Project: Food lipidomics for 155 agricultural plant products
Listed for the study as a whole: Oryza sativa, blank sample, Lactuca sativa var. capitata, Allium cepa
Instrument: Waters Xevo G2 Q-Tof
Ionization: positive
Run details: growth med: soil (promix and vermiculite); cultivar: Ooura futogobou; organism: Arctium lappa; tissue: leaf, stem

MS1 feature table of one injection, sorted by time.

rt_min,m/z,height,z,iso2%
0.31,123.0827,5.2e2,-,-
0.31,121.1053,4.1e2,-,-
0.31,235.1333,3.9e2,-,-
0.35,147.1187,1.3e3,-,-
0.35,271.1722,1.3e3,-,-
0.35,185.0879,8.3e2,-,-
0.35,204.1074,6.7e2,-,-
0.35,221.1451,6.7e2,-,-
0.35,225.1455,6.2e2,-,-
0.42,211.1400,3.0e2,-,-
0.45,181.1221,9.9e2,-,-
0.45,179.1440,7.8e2,-,-
0.45,144.9820,5.0e2,-,-
0.47,149.0639,1.0e3,-,-
0.47,197.0028,5.8e2,-,-
0.49,315.1604,1.1e3,-,-
0.49,391.2254,8.0e2,-,-
0.49,181.1251,7.1e2,-,-
0.49,171.1221,5.1e2,-,-
0.49,666.3357,4.7e2,-,-
0.49,215.1658,4.4e2,-,-
0.49,170.1324,3.8e2,-,-
0.49,161.0635,2.9e2,-,-
0.51,392.2416,7.9e2,-,-
0.51,213.1270,3.7e2,-,-
0.51,685.3832,2.8e2,-,-
0.53,392.2486,7.7e2,-,-
0.53,315.1544,7.1e2,-,-
0.53,420.2359,5.2e2,-,-
0.53,149.0232,3.4e2,-,-
0.53,406.2159,3.0e2,-,-
0.55,689.3241,4.9e2,-,-
0.56,269.2022,5.5e2,-,-
0.56,157.1081,2.9e2,-,-
0.58,170.1280,4.1e2,-,-
0.59,207.1611,2.8e2,-,-
0.60,182.9836,4.7e2,-,-
0.60,190.9643,3.2e2,-,-
0.60,144.9848,7.1e2,-,-
0.61,371.1325,5.4e2,-,-
